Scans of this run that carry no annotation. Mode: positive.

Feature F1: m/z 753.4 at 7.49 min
- VERY STRONG (>70%): 685.5
- STRONG (30-70%): 686.5, 709.5, 710.5, 711.5
- MEDIUM (10-30%): 227.0, 687.5, 693.4, 712.5, 753.5
- WEAK (<10%): 49.6, 94.1, 131.1, 133.0, 159.0, 253.2, 277.2, 295.0, 372.7, 380.0, 424.3, 431.0, 493.3, 549.2, 567.7, 617.2, 636.0, 686.6, 694.5, 705.6, 709.6, 711.0, 712.5, 713.5, 751.6, 753.1

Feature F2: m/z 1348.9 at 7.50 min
- VERY STRONG (>70%): 685.5
- STRONG (30-70%): 686.5
- MEDIUM (10-30%): 227.0, 687.5, 1349.1
- WEAK (<10%): 165.7, 363.0, 431.0, 447.4, 499.0, 643.1, 663.6, 664.6, 681.8, 683.0, 684.5, 688.5, 690.7, 820.2, 839.0, 840.0, 887.2, 894.0, 1001.7, 1024.0, 1026.6, 1029.8, 1180.1, 1210.8, 1303.5, 1306.4, 1310.9, 1317.7, 1329.0, 1345.0, 1348.9

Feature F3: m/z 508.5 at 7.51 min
- VERY STRONG (>70%): 508.5
- WEAK (<10%): 114.1, 137.1, 147.1, 158.2, 226.7, 226.9, 229.2, 256.3, 257.3, 284.3, 293.0, 295.9, 303.8, 331.2, 362.9, 365.0, 371.8, 430.9, 434.9, 438.0, 439.1, 441.3, 442.3, 445.8, 447.9, 471.1, 479.2, 504.4, 505.3, 505.3, 505.5, 508.2, 508.3, 508.7, 508.7

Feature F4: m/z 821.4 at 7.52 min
- VERY STRONG (>70%): 685.4
- STRONG (30-70%): 227.0, 686.4
- MEDIUM (10-30%): 161.1, 362.9, 430.9, 434.9, 687.4
- WEAK (<10%): 46.4, 135.0, 139.1, 157.1, 158.1, 159.0, 162.1, 163.1, 216.9, 228.0, 280.9, 344.2, 368.1, 432.9, 457.8, 488.8, 556.8, 566.9, 601.2, 638.8, 685.8, 686.8, 688.4, 693.8, 731.4, 742.8, 749.5, 754.5

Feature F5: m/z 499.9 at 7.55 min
- VERY STRONG (>70%): 227.0
- MEDIUM (10-30%): 159.0, 362.9
- WEAK (<10%): 108.9, 226.9, 227.0, 230.9, 294.9, 320.8, 363.9, 365.0, 388.8, 429.0, 430.9, 462.6, 496.6, 497.3, 497.6, 497.8, 498.3, 498.4

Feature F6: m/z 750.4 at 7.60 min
- VERY STRONG (>70%): 685.4
- STRONG (30-70%): 686.4, 709.4, 711.4
- MEDIUM (10-30%): 227.0, 498.9, 687.4, 710.4, 712.4, 713.4
- WEAK (<10%): 159.0, 181.9, 299.2, 333.0, 362.9, 375.9, 388.8, 404.9, 416.2, 419.2, 430.9, 431.9, 466.4, 485.8, 519.2, 522.2, 533.0, 601.2, 619.3, 634.9, 653.8, 664.4, 693.3, 694.4, 726.5, 750.4

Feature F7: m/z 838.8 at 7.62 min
- VERY STRONG (>70%): 227.0
- STRONG (30-70%): 430.9, 566.9
- MEDIUM (10-30%): 159.0, 362.9, 498.9, 634.9, 702.9, 770.8
- WEAK (<10%): 146.3, 173.2, 175.1, 178.1, 178.2, 179.1, 182.1, 184.1, 214.1, 226.9, 229.0, 268.0, 294.9, 306.2, 320.9, 353.1, 390.1, 431.0, 500.9, 504.9, 568.9, 598.4, 703.9, 704.9, 771.8, 771.9, 792.4

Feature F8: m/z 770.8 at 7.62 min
- VERY STRONG (>70%): 227.0
- STRONG (30-70%): 430.9, 498.9, 566.9
- MEDIUM (10-30%): 91.0, 158.9, 159.0, 362.9, 634.9, 702.9, 703.9
- WEAK (<10%): 94.6, 108.1, 109.1, 111.1, 139.0, 157.0, 159.0, 227.9, 228.9, 294.9, 311.9, 357.1, 388.9, 432.9, 435.8, 438.3, 441.3, 530.8, 539.2, 635.9, 670.2, 704.6, 727.0, 768.0, 770.9

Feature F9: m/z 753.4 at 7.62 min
- VERY STRONG (>70%): 685.4, 686.4
- STRONG (30-70%): 709.4
- MEDIUM (10-30%): 688.5, 710.4, 711.4, 712.4, 753.4
- WEAK (<10%): 159.0, 226.9, 228.0, 242.9, 264.3, 294.9, 299.9, 362.9, 421.9, 430.9, 580.3, 594.9, 599.4, 611.6, 634.4, 678.3, 681.8, 685.0, 687.4, 689.2, 693.3, 695.4, 704.5, 711.1, 713.4, 742.1, 749.5, 751.5

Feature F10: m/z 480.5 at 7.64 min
- VERY STRONG (>70%): 480.5
- MEDIUM (10-30%): 256.3
- WEAK (<10%): 114.1, 186.2, 228.0, 228.2, 242.3, 256.7, 257.3, 266.8, 285.1, 285.3, 298.3, 312.3, 354.4, 370.4, 385.2, 439.1, 441.3, 443.1, 463.5, 478.5, 480.7

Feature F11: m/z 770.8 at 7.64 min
- VERY STRONG (>70%): 227.0
- STRONG (30-70%): 159.0, 362.9, 430.9, 498.9, 566.9
- MEDIUM (10-30%): 294.9, 363.9, 431.9, 499.9, 634.9, 702.9
- WEAK (<10%): 108.1, 109.1, 161.0, 228.0, 291.2, 297.0, 332.9, 333.9, 340.5, 362.8, 364.9, 495.6, 500.9, 551.4, 579.4, 612.7, 638.9, 704.0, 704.7, 726.5, 767.5, 767.6, 770.8

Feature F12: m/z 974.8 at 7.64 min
- VERY STRONG (>70%): 227.0
- STRONG (30-70%): 362.9
- MEDIUM (10-30%): 91.0, 107.5, 294.9, 309.1, 430.9, 566.9, 568.9, 634.9, 702.9, 770.8, 770.9, 838.8
- WEAK (<10%): 159.0, 311.2, 313.1, 313.1, 317.1, 431.9, 478.9, 540.8, 567.9, 621.5, 627.8, 631.3, 636.9, 685.5, 704.9, 707.7, 838.9, 873.3, 876.8, 906.8, 922.8, 972.6

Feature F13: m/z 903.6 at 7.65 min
- VERY STRONG (>70%): 226.9
- STRONG (30-70%): 634.9, 770.9
- MEDIUM (10-30%): 159.0, 242.9, 362.9, 430.9, 434.1, 498.9, 534.7, 547.3, 566.9, 575.3, 576.3, 660.3, 702.9, 703.0, 838.8, 903.6
- WEAK (<10%): 111.8, 239.1, 295.0, 305.2, 349.3, 360.0, 368.2, 479.3, 567.9, 599.8, 601.3, 664.3, 725.2, 760.8, 839.9, 885.6, 901.6

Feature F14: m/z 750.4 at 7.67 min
- VERY STRONG (>70%): 685.4, 711.4
- STRONG (30-70%): 686.4, 709.4
- MEDIUM (10-30%): 159.0, 227.0, 687.4, 710.4, 712.4, 750.5
- WEAK (<10%): 108.1, 158.9, 188.2, 231.9, 290.3, 320.9, 351.5, 362.9, 419.3, 420.8, 467.0, 488.8, 498.9, 525.8, 550.9, 614.7, 634.9, 655.3, 686.6, 694.3, 696.3, 709.7, 713.4, 747.5, 748.4, 750.4

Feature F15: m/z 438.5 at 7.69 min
- VERY STRONG (>70%): 438.5
- WEAK (<10%): 159.0, 161.0, 175.0, 212.2, 226.8, 226.9, 226.9, 242.3, 301.2, 302.2, 322.9, 342.2, 352.7, 362.9, 369.2, 371.2, 373.2, 397.0, 431.9, 438.3, 438.4, 438.6, 438.8

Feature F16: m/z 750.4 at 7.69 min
- VERY STRONG (>70%): 709.4
- STRONG (30-70%): 226.9, 685.4, 686.4, 710.4, 711.4
- MEDIUM (10-30%): 133.0, 362.9, 556.8, 687.4, 712.4, 713.4
- WEAK (<10%): 159.0, 162.9, 233.9, 369.2, 417.4, 430.9, 510.0, 524.9, 544.9, 558.3, 567.9, 571.6, 594.8, 653.3, 654.3, 663.4, 690.3, 691.4, 694.4, 701.5, 709.3, 711.2, 747.6, 750.5

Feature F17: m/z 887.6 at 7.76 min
- VERY STRONG (>70%): 887.6
- STRONG (30-70%): 591.3, 609.3, 610.3
- MEDIUM (10-30%): 531.2, 549.2, 550.2, 607.2, 608.3, 608.3
- WEAK (<10%): 159.0, 227.0, 362.9, 425.2, 430.9, 437.2, 437.2, 447.9, 460.2, 487.2, 503.2, 515.2, 532.2, 548.2, 551.3, 559.2, 559.3, 566.9, 575.3, 577.2, 592.3, 604.8, 611.3, 808.9, 827.5, 878.8

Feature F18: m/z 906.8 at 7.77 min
- VERY STRONG (>70%): 226.9
- STRONG (30-70%): 159.0, 430.9, 575.3, 634.9, 702.9
- MEDIUM (10-30%): 362.9, 498.9, 547.3, 548.3, 566.9, 576.3, 581.2, 599.2, 613.2, 631.3, 632.3, 770.9, 853.8, 903.6, 904.6
- WEAK (<10%): 218.9, 228.0, 243.3, 364.9, 515.2, 520.2, 582.2, 589.8, 633.3, 660.3, 661.3, 772.9, 838.9, 886.6, 904.6

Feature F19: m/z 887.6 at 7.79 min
- VERY STRONG (>70%): 609.3, 887.7
- STRONG (30-70%): 549.3, 591.3, 608.3, 610.3
- MEDIUM (10-30%): 159.0, 227.0, 363.0, 531.3, 548.3, 550.3, 551.3, 578.3, 592.3, 827.6
- WEAK (<10%): 431.0, 459.3, 473.0, 478.3, 503.3, 504.3, 515.3, 517.3, 530.6, 531.4, 533.3, 536.3, 547.3, 552.3, 564.3, 575.3, 577.3, 593.3, 610.6, 611.4

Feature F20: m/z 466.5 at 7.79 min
- VERY STRONG (>70%): 466.6
- MEDIUM (10-30%): 227.0
- WEAK (<10%): 159.0, 214.2, 214.3, 226.1, 227.1, 228.3, 242.3, 242.3, 243.3, 263.5, 270.3, 335.0, 343.6, 363.0, 370.5, 398.3, 403.1, 430.1, 463.5, 464.3, 464.6, 466.4, 466.7, 466.8

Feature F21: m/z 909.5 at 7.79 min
- VERY STRONG (>70%): 227.0
- STRONG (30-70%): 631.3, 909.7
- MEDIUM (10-30%): 159.0, 363.0, 431.0, 494.6, 499.0, 537.3, 567.0, 581.3, 635.0, 702.9, 770.9
- WEAK (<10%): 227.1, 228.0, 229.0, 283.3, 295.0, 365.0, 555.3, 567.9, 574.4, 582.3, 587.3, 599.3, 613.3, 632.3, 632.4, 664.8, 704.9, 807.9, 839.0, 851.5, 905.7, 907.9

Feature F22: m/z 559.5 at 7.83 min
- VERY STRONG (>70%): 559.5
- MEDIUM (10-30%): 226.9, 557.5
- WEAK (<10%): 63.9, 135.1, 159.0, 161.0, 162.9, 216.9, 261.1, 272.6, 275.6, 279.2, 303.2, 352.9, 353.6, 354.9, 378.9, 392.0, 430.9, 435.9, 466.9, 467.0, 495.0, 498.9, 500.0, 526.3, 539.2, 545.4, 556.4, 556.8, 557.1, 557.4, 557.4, 557.6, 559.4

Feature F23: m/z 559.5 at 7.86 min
- VERY STRONG (>70%): 559.5
- MEDIUM (10-30%): 159.0, 227.0, 279.2, 557.5, 559.4
- WEAK (<10%): 213.1, 216.9, 218.9, 276.9, 284.9, 285.9, 293.1, 294.9, 298.9, 317.1, 331.9, 352.9, 356.9, 362.9, 420.9, 423.2, 430.9, 434.9, 488.9, 489.3, 498.9, 519.0, 526.8, 530.1, 545.2, 554.1, 557.4, 557.9, 559.9

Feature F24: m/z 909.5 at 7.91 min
- VERY STRONG (>70%): 227.0
- STRONG (30-70%): 631.3, 634.9, 909.5
- MEDIUM (10-30%): 294.9, 362.9, 430.9, 494.6, 537.2, 555.2, 566.9, 572.2, 581.2, 588.3, 588.3, 613.2, 632.3, 702.9, 770.8, 838.8
- WEAK (<10%): 159.0, 227.6, 242.9, 252.9, 306.9, 495.6, 498.9, 533.2, 543.2, 547.3, 556.3, 587.3, 614.2, 635.9, 771.8, 906.6

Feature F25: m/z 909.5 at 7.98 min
- VERY STRONG (>70%): 909.5
- STRONG (30-70%): 227.0, 631.3
- MEDIUM (10-30%): 362.9, 430.9, 494.6, 498.9, 566.9, 613.2, 634.9, 702.9, 770.9
- WEAK (<10%): 159.0, 228.0, 228.0, 363.9, 404.9, 490.6, 537.2, 555.2, 558.2, 567.9, 581.2, 582.2, 587.3, 632.3, 633.3, 635.9, 736.9, 771.8, 772.8, 777.8, 838.8, 859.8, 906.7, 906.8

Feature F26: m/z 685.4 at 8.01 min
- VERY STRONG (>70%): 685.4
- MEDIUM (10-30%): 227.0
- WEAK (<10%): 70.8, 159.0, 174.9, 177.0, 195.0, 201.0, 217.1, 300.3, 311.3, 341.3, 362.9, 363.2, 371.2, 386.9, 411.4, 430.9, 516.5, 527.4, 566.9, 583.5, 601.2, 608.4, 615.0, 617.4, 617.8, 619.5, 620.4, 644.3, 649.5, 664.5, 681.4, 682.4, 683.9, 685.6

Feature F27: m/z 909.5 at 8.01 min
- VERY STRONG (>70%): 226.9, 631.3, 909.6
- STRONG (30-70%): 498.9, 581.2, 632.3
- MEDIUM (10-30%): 79.6, 159.0, 228.0, 242.9, 294.9, 362.9, 430.9, 494.6, 511.2, 537.2, 538.2, 539.2, 566.9, 571.2, 582.2, 587.3, 588.3, 599.2, 613.2, 633.3, 634.9, 702.9, 703.9, 770.9, 838.8
- WEAK (<10%): 227.1, 312.9, 339.4, 553.2, 555.2

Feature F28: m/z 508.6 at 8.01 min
- VERY STRONG (>70%): 508.6
- MEDIUM (10-30%): 506.6
- WEAK (<10%): 127.1, 135.0, 141.2, 184.2, 227.0, 240.3, 256.3, 268.3, 269.3, 270.3, 283.3, 284.3, 306.9, 325.8, 371.2, 439.2, 455.5, 471.1, 490.4, 492.5, 505.4, 505.5, 506.3, 507.0, 508.3, 508.3, 508.7

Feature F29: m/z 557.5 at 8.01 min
- VERY STRONG (>70%): 557.5
- STRONG (30-70%): 279.2
- MEDIUM (10-30%): 226.9, 271.0, 352.9
- WEAK (<10%): 135.1, 159.0, 160.0, 174.5, 201.1, 208.2, 216.9, 217.1, 280.2, 281.2, 284.9, 285.2, 298.9, 306.3, 307.2, 320.3, 362.9, 430.9, 432.9, 460.1, 498.9, 511.4, 554.4, 554.6, 554.9, 555.3, 555.4, 555.5, 555.8, 557.1, 557.6

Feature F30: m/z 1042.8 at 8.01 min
- VERY STRONG (>70%): 227.0
- STRONG (30-70%): 362.9, 430.9
- MEDIUM (10-30%): 159.0, 294.9, 494.6, 498.9, 522.6, 770.8, 839.8, 974.8
- WEAK (<10%): 216.9, 229.0, 335.2, 402.1, 431.9, 432.9, 439.5, 448.0, 451.2, 495.6, 506.6, 523.6, 524.6, 611.8, 634.8, 634.9, 661.5, 698.1, 838.8, 847.3, 850.6, 906.8, 920.9, 955.8, 1008.8

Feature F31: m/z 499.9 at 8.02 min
- VERY STRONG (>70%): 227.0
- MEDIUM (10-30%): 159.0, 496.6
- WEAK (<10%): 161.0, 176.0, 182.5, 216.9, 228.0, 229.0, 242.3, 252.9, 274.1, 276.1, 294.9, 318.3, 320.9, 362.9, 363.9, 430.9, 431.9, 432.0, 434.1, 456.3, 456.8, 497.3, 497.3, 497.6, 497.8, 498.3

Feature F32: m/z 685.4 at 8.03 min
- VERY STRONG (>70%): 685.4
- WEAK (<10%): 107.0, 108.0, 121.0, 159.0, 227.0, 298.9, 299.1, 311.3, 313.0, 322.9, 343.9, 362.9, 397.3, 420.9, 430.1, 430.9, 431.2, 456.8, 498.9, 522.6, 583.9, 587.0, 590.6, 600.4, 608.9, 615.8, 621.4, 649.5, 672.6, 672.9, 680.9, 681.5, 682.0, 683.4, 683.7

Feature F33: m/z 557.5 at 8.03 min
- VERY STRONG (>70%): 557.5
- STRONG (30-70%): 279.2
- MEDIUM (10-30%): 227.0, 280.2, 362.9, 517.5, 555.8
- WEAK (<10%): 159.0, 227.9, 254.3, 287.2, 352.9, 353.1, 353.1, 423.2, 434.9, 466.9, 480.5, 490.5, 504.9, 516.5, 545.8, 553.9, 554.4, 554.6, 554.9, 555.2, 555.3, 555.4, 555.6, 555.6, 557.4, 557.6

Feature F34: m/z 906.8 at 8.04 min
- VERY STRONG (>70%): 227.0
- STRONG (30-70%): 362.9, 631.3, 770.8
- MEDIUM (10-30%): 159.0, 294.9, 430.9, 498.9, 511.2, 538.2, 555.2, 566.9, 572.2, 582.2, 587.3, 587.3, 588.3, 632.3, 634.9, 635.9, 702.9, 771.8, 838.8, 903.6
- WEAK (<10%): 209.0, 228.0, 242.9, 320.8, 363.9, 537.2, 553.2, 553.8, 556.2, 581.2, 599.2, 613.2

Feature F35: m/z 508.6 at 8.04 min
- VERY STRONG (>70%): 508.6
- MEDIUM (10-30%): 226.9
- WEAK (<10%): 125.7, 230.9, 256.3, 257.3, 260.9, 268.3, 270.3, 282.3, 286.3, 294.9, 301.9, 371.1, 371.2, 374.9, 430.9, 439.2, 471.1, 471.1, 486.3, 505.5, 505.8, 506.5, 506.6, 508.2, 508.3, 508.4, 508.6, 508.8

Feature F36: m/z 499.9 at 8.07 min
- VERY STRONG (>70%): 226.9
- STRONG (30-70%): 362.9
- MEDIUM (10-30%): 159.0, 496.6, 497.6
- WEAK (<10%): 91.0, 160.0, 228.0, 228.9, 230.9, 270.9, 294.5, 294.9, 321.9, 430.9, 457.1, 496.3, 496.4, 496.8, 497.3, 497.8, 498.3

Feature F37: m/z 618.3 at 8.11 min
- VERY STRONG (>70%): 333.1, 521.2, 577.3
- STRONG (30-70%): 315.1, 317.1, 335.1, 523.2, 579.3
- MEDIUM (10-30%): 316.1, 318.1, 334.1, 336.1, 522.2, 562.2, 578.3, 580.3
- WEAK (<10%): 69.5, 122.1, 192.1, 226.9, 251.1, 272.1, 287.1, 299.0, 300.0, 300.6, 317.1, 343.1, 362.9, 466.2, 524.2, 564.2, 579.4, 581.5, 615.6, 618.4

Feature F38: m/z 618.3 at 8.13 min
- VERY STRONG (>70%): 315.1, 333.1, 521.2
- STRONG (30-70%): 317.1, 335.1, 577.3, 578.3, 579.3
- MEDIUM (10-30%): 299.0, 316.1, 334.1, 336.1, 522.2, 523.2, 562.2, 580.3
- WEAK (<10%): 145.0, 145.6, 227.0, 231.0, 289.1, 299.1, 301.0, 318.1, 356.1, 482.8, 505.2, 506.2, 516.5, 522.5, 563.3, 565.2, 580.3, 581.3, 581.5, 618.4

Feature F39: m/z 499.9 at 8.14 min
- VERY STRONG (>70%): 227.0
- STRONG (30-70%): 159.0, 496.6
- MEDIUM (10-30%): 294.9, 362.9
- WEAK (<10%): 157.5, 162.9, 184.9, 185.9, 224.1, 226.7, 227.3, 228.0, 229.7, 230.4, 230.9, 315.3, 318.9, 363.9, 376.3, 387.0, 419.0, 421.2, 430.9, 432.3, 432.9, 434.9, 457.4, 467.8, 496.8, 497.3, 497.4, 497.6, 497.8

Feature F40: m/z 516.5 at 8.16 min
- VERY STRONG (>70%): 516.5
- MEDIUM (10-30%): 227.0, 242.9, 516.4
- WEAK (<10%): 108.0, 159.0, 191.0, 228.0, 243.9, 256.1, 294.9, 313.2, 334.9, 370.9, 378.9, 379.9, 381.3, 513.4, 514.5

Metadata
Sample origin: Cyanobacteria
MS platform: maXis
Preparation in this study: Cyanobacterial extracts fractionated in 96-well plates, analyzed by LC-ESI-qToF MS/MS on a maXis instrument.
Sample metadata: method: LC-ESI-qToF MS/MS, maXis
Data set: Cyanobacteria
